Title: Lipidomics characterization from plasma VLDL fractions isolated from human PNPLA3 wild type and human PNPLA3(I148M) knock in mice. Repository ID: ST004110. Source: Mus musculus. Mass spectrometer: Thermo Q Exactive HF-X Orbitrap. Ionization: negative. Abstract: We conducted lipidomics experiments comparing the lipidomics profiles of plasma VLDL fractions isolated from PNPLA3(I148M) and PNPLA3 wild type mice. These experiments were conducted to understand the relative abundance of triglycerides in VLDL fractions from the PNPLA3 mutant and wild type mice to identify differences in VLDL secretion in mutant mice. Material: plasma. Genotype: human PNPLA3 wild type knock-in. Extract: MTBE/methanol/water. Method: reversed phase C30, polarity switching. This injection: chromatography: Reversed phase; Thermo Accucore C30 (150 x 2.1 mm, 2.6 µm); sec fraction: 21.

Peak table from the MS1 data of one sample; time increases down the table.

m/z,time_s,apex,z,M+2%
484.955,687,7.4e4,-,-
244.114,687,1.1e5,-,-
249.964,688,1.1e5,-,-
248.730,688,9.9e4,-,-
280.090,691,9.1e4,-,-
857.520,691,7.4e4,-,-
824.547,692,8.7e4,-,-
554.874,692,8.4e4,-,-
357.064,692,7.8e4,-,-
262.990,692,7.5e4,-,-
202.918,692,5.2e4,-,-
455.152,692,5.1e4,-,-
582.909,693,7.5e4,-,-
726.646,693,7.2e4,-,-
311.169,693,6.9e4,-,-
838.948,694,7.9e4,-,-
314.909,694,7.9e4,-,-
688.959,694,6.6e4,-,-
245.989,695,6.4e4,-,-
224.918,695,1.5e5,-,-
610.843,695,7.8e4,-,-
247.795,695,7.6e4,-,-
287.069,695,7.5e4,-,-
826.561,696,1.2e5,1,-
472.936,696,8.0e4,-,-
212.965,696,6.4e4,-,-
325.184,696,6.2e4,-,-
393.943,698,4.9e4,-,-
237.076,699,8.4e4,-,-
367.135,699,8.2e4,-,-
231.048,699,5.6e4,-,-
248.730,700,1.3e5,-,-
267.068,700,8.1e4,-,-
243.060,700,7.9e4,-,-
582.882,700,7.4e4,-,-
207.931,701,1.6e5,-,-
285.909,701,6.0e4,-,-
814.602,702,6.5e4,-,-
219.098,703,6.9e4,-,-
330.112,703,1.0e5,-,-
249.964,704,1.0e5,-,-
301.527,704,6.4e4,-,-
656.823,705,1.2e5,-,-
482.958,705,1.0e5,-,-
362.876,705,9.7e4,-,-
455.151,706,7.2e4,-,-
624.861,707,1.1e5,-,-
245.989,707,7.7e4,-,-
230.041,707,6.8e4,-,-
610.843,708,8.7e4,-,-
325.184,708,5.7e4,-,-
257.939,710,1.6e5,-,-
248.829,710,1.2e5,-,-
249.214,710,1.0e5,-,-
642.807,712,6.6e4,-,-
208.072,713,8.9e4,-,-
552.943,713,6.5e4,-,-
602.853,713,5.3e4,-,-
249.964,714,9.2e4,-,-
247.795,714,6.7e4,-,-
243.061,714,5.7e4,-,-
838.949,716,8.1e4,-,-
554.874,717,7.4e4,-,-
237.076,717,7.2e4,-,-
249.118,718,1.1e5,-,-
314.909,718,9.1e4,-,-
800.546,718,9.0e4,-,-
249.964,718,1.1e5,-,-
219.098,718,6.1e4,-,-
267.068,719,8.5e4,-,-
514.894,720,9.9e4,-,-
249.014,720,7.2e4,-,-
638.813,720,6.9e4,-,-
212.965,720,4.9e4,-,-
362.876,721,8.7e4,-,-
353.955,721,8.0e4,-,-
701.586,722,6.6e4,-,-
362.941,722,6.3e4,-,-
399.960,722,6.2e4,-,-
456.898,722,5.3e4,-,-
466.944,723,6.4e4,-,-
610.843,723,6.4e4,-,-
540.924,723,5.5e4,-,-
722.589,723,5.3e4,-,-
452.923,724,1.4e5,-,-
843.593,724,8.5e4,-,-
294.954,724,7.0e4,-,-
582.882,724,6.9e4,-,-
458.895,724,6.4e4,-,-
242.177,725,1.1e5,-,-
403.093,725,9.4e4,-,-
315.082,725,8.4e4,-,-
472.936,725,6.7e4,-,-
209.154,725,5.2e4,-,-
224.919,725,1.2e5,-,-
243.061,725,8.2e4,-,-
301.524,725,6.7e4,-,-
562.875,727,2.1e5,-,-
582.909,727,7.4e4,-,-
230.041,727,7.3e4,-,-
397.369,727,6.9e4,-,-
616.871,728,6.9e4,-,-
303.914,728,5.6e4,-,-
778.639,729,1.3e5,-,-
590.898,729,1.1e5,-,-
699.619,729,6.6e4,-,-
550.945,730,9.9e4,-,-
640.810,730,9.1e4,-,-
642.808,730,8.6e4,-,-
721.587,731,1.2e5,-,-
624.859,731,1.0e5,-,-
576.882,731,8.1e4,-,-
290.120,731,6.6e4,-,-
918.550,732,1.3e5,1,-
538.927,732,1.1e5,-,-
552.943,732,8.9e4,-,-
747.613,732,1.9e5,-,-
799.611,732,1.6e5,-,-
753.543,732,1.4e5,1,-
325.184,732,7.2e4,-,-
231.048,732,7.0e4,-,-
237.076,732,6.1e4,-,-
280.090,733,9.4e4,-,-
304.914,733,7.7e4,-,-
278.111,734,7.3e4,-,-
301.115,734,7.0e4,-,-
572.822,735,2.1e5,-,-
877.581,735,1.6e5,-,-
262.989,735,1.3e5,-,-
539.865,735,1.1e5,-,-
455.411,735,8.6e4,-,-
544.852,735,8.4e4,-,-
245.989,735,6.7e4,-,-
722.589,735,6.5e4,-,-
589.838,735,6.2e4,-,-
301.526,735,6.2e4,-,-
728.604,735,5.6e4,-,-
570.826,736,1.6e5,-,-
313.047,736,1.1e5,-,-
524.907,736,1.1e5,-,-
812.628,736,1.0e5,-,-
436.952,736,9.1e4,-,-
239.067,736,6.7e4,-,-
852.966,736,6.3e4,-,-
532.932,737,1.7e5,-,-
287.069,737,1.1e5,-,-
528.814,737,9.9e4,-,-
400.885,737,6.5e4,-,-
505.904,738,2.1e5,-,-
460.892,738,2.1e5,-,-
540.833,738,1.8e5,-,-
342.053,738,1.6e5,-,-
238.008,738,1.1e5,-,-
436.978,738,9.7e4,-,-
426.931,738,8.3e4,-,-
432.985,738,6.6e4,-,-
548.883,739,2.2e5,-,-
458.956,739,2.0e5,-,-
530.935,739,1.5e5,-,-
413.091,739,1.5e5,-,-
553.881,739,1.5e5,-,-
602.852,739,1.5e5,-,-
496.850,739,1.5e5,-,-
722.619,739,1.3e5,-,-
358.085,739,1.3e5,-,-
422.937,739,1.2e5,-,-
524.820,739,1.2e5,-,-
236.106,739,8.5e4,-,-
622.796,739,8.5e4,-,-
344.091,739,7.9e4,-,-
727.601,739,7.4e4,-,-
528.937,739,6.8e4,-,-
399.150,739,6.1e4,-,-
876.578,739,1.9e5,-,-
427.972,739,1.6e5,-,-
474.907,739,1.6e5,-,-
526.817,739,1.5e5,-,-
564.896,739,1.5e5,-,-
538.837,739,1.4e5,-,-
434.981,739,1.2e5,-,-
542.831,739,1.1e5,-,-
488.862,739,1.1e5,-,-
428.101,739,1.1e5,-,-
467.949,739,8.9e4,-,-
314.109,739,8.6e4,-,-
527.467,739,7.8e4,-,-
400.109,739,6.6e4,-,-
218.078,739,6.2e4,-,-
918.615,740,1.6e5,-,-
253.145,740,1.4e5,-,-
576.816,740,1.2e5,-,-
249.117,740,1.0e5,-,-
346.997,740,9.5e4,-,-
427.156,740,9.3e4,-,-
468.916,740,8.4e4,-,-
373.050,740,8.2e4,-,-
502.882,740,7.5e4,-,-
576.791,740,7.5e4,-,-
450.994,740,6.7e4,-,-
334.026,740,6.6e4,-,-
574.820,741,1.6e5,-,-
457.167,741,1.5e5,-,-
224.916,741,1.4e5,-,-
471.943,741,1.2e5,-,-
287.098,741,1.2e5,-,-
510.866,741,1.2e5,-,-
462.889,741,8.7e4,-,-
530.811,741,6.8e4,-,-
212.987,741,5.1e4,-,-
844.949,742,1.2e5,-,-
555.877,742,1.1e5,-,-
690.956,742,9.5e4,-,-
582.845,742,7.2e4,-,-
267.068,743,2.0e5,-,-
504.876,743,1.9e5,-,-
566.893,743,1.8e5,-,-
470.913,743,1.7e5,-,-
590.833,743,1.7e5,-,-
876.524,743,1.5e5,1,-
208.072,743,1.4e5,-,-
534.930,743,1.4e5,-,-
474.933,743,1.3e5,-,-
785.649,743,1.2e5,-,-
770.962,743,1.2e5,-,-
793.630,743,1.0e5,-,-
944.509,743,9.7e4,-,-
372.127,743,9.7e4,-,-
499.437,743,8.5e4,-,-
383.353,743,8.4e4,-,-
472.911,744,2.0e5,-,-
508.869,744,1.8e5,-,-
469.946,744,1.4e5,-,-
537.868,744,1.2e5,-,-
517.922,744,1.2e5,-,-
772.959,744,1.1e5,-,-
424.934,744,1.1e5,-,-
454.901,744,1.1e5,-,-
414.125,744,1.0e5,-,-
209.154,744,9.6e4,-,-
411.385,744,9.5e4,-,-
397.369,744,9.4e4,-,-
221.154,744,9.3e4,-,-
488.949,744,9.0e4,-,-
384.084,744,8.5e4,-,-
598.857,744,7.7e4,-,-
311.169,744,7.7e4,-,-
481.464,744,6.1e4,-,-
551.883,745,1.3e5,-,-
701.585,745,1.1e5,-,-
299.919,745,1.1e5,-,-
558.868,745,9.8e4,-,-
510.891,745,8.5e4,-,-
735.582,745,7.2e4,-,-
620.799,745,7.2e4,-,-
534.867,746,2.1e5,-,-
600.854,746,1.1e5,-,-
507.208,747,1.1e5,-,-
485.162,747,9.1e4,-,-
325.184,747,7.6e4,-,-
483.443,747,6.7e4,-,-
453.432,747,1.1e5,-,-
219.098,747,8.1e4,-,-
638.812,747,7.8e4,-,-
403.093,747,7.5e4,-,-
248.829,748,1.3e5,-,-
776.547,748,1.2e5,-,-
362.876,748,1.0e5,-,-
232.932,748,9.9e4,-,-
230.041,748,8.2e4,-,-
783.598,748,5.9e4,-,-
249.964,749,1.6e5,-,-
726.645,749,1.0e5,-,-
590.898,749,8.4e4,-,-
227.028,749,5.9e4,-,-
600.920,749,5.8e4,-,-
656.823,750,1.3e5,-,-
228.905,751,8.6e4,-,-
353.955,751,8.1e4,-,-
634.882,751,8.0e4,-,-
358.087,753,7.7e4,-,-
245.989,753,7.5e4,-,-
587.907,753,6.3e4,-,-
249.116,754,1.0e5,-,-
278.111,754,8.3e4,-,-
574.885,755,2.1e5,-,-
826.609,755,7.0e4,-,-
894.549,755,2.1e5,1,-
249.010,755,1.1e5,-,-
788.526,755,1.1e5,-,-
701.586,755,6.5e4,-,-
554.939,755,6.4e4,-,-
206.641,755,5.4e4,-,-
640.811,756,7.9e4,-,-
483.443,756,6.1e4,-,-
299.919,757,8.8e4,-,-
231.049,757,7.6e4,-,-
331.113,757,6.2e4,-,-
472.936,757,5.6e4,-,-
358.899,758,2.1e5,-,-
312.911,758,1.7e5,-,-
350.868,758,1.1e5,-,-
290.120,758,7.0e4,-,-
508.895,758,6.2e4,-,-
206.646,758,6.1e4,-,-
207.931,759,1.2e5,-,-
237.076,759,8.4e4,-,-
428.102,759,6.4e4,-,-
608.846,760,1.8e5,-,-
212.965,763,7.2e4,-,-
208.049,763,7.1e4,-,-
224.917,764,1.4e5,-,-
311.169,764,7.7e4,-,-
735.582,765,8.6e4,-,-
235.919,765,7.9e4,-,-
304.915,765,6.9e4,-,-
485.162,765,6.2e4,-,-
411.385,765,6.2e4,-,-
250.160,766,1.1e5,-,-
467.948,766,7.2e4,-,-
249.214,767,7.2e4,-,-
292.090,767,6.4e4,-,-
588.836,767,5.5e4,-,-
494.853,767,4.9e4,-,-
481.463,768,6.2e4,-,-
400.109,768,5.7e4,-,-
571.894,768,5.2e4,-,-
690.956,769,8.1e4,-,-
719.588,769,7.9e4,-,-
344.091,769,7.0e4,-,-
649.554,770,1.2e5,-,-
427.156,770,8.8e4,-,-
939.541,770,7.7e4,-,-
342.054,770,7.4e4,-,-
317.097,771,1.3e5,-,-
200.640,771,1.0e5,-,-
616.871,771,9.4e4,-,-
386.130,771,9.3e4,-,-
247.795,771,8.6e4,-,-
346.997,771,8.3e4,-,-
249.120,771,8.1e4,-,-
457.167,771,7.2e4,-,-
522.911,771,7.0e4,-,-
701.586,771,7.0e4,1,-
1006.523,771,6.4e4,-,-
548.949,771,5.7e4,-,-
654.826,771,1.9e5,-,-
280.090,771,1.0e5,-,-
514.922,771,8.4e4,-,-
586.837,771,7.5e4,-,-
885.573,771,7.3e4,-,-
772.959,771,5.8e4,-,-
294.179,771,5.7e4,-,-
550.945,772,1.3e5,-,-
353.955,772,8.1e4,-,-
200.646,772,7.4e4,-,-
508.893,772,7.1e4,-,-
331.113,772,5.8e4,-,-
453.136,772,4.9e4,-,-
938.537,773,1.2e5,-,-
483.443,773,7.7e4,-,-
290.120,773,7.2e4,-,-
200.919,773,6.9e4,-,-
576.882,773,6.7e4,-,-
341.108,773,6.0e4,-,-
397.369,773,5.4e4,-,-
350.868,774,1.8e5,-,-
299.919,774,1.5e5,-,-
249.964,774,1.4e5,-,-
303.914,774,9.2e4,-,-
742.540,774,7.1e4,-,-
358.899,775,2.1e5,-,-
248.938,775,1.8e5,-,-
312.911,775,1.6e5,-,-
738.510,775,1.3e5,1,-
634.881,775,5.9e4,-,-
838.949,776,1.0e5,-,-
219.098,776,7.9e4,-,-
492.857,776,7.4e4,-,-
413.091,776,6.8e4,-,-
612.594,776,6.5e4,-,-
334.027,776,5.4e4,-,-
301.115,777,4.9e4,-,-
304.914,778,8.3e4,-,-
719.588,778,8.2e4,-,-
292.090,778,5.0e4,-,-
764.525,779,1.1e5,-,-
248.830,779,1.0e5,-,-
325.184,779,7.7e4,-,-
231.048,779,6.7e4,-,-
467.448,779,6.7e4,-,-
481.463,781,5.4e4,-,-
562.875,782,7.2e4,-,-
372.127,783,9.0e4,-,-
294.954,783,6.8e4,-,-
920.954,783,6.2e4,-,-
840.947,783,5.7e4,-,-
460.892,783,5.3e4,-,-
514.894,784,8.5e4,-,-
362.942,784,7.2e4,-,-
582.882,784,7.1e4,-,-
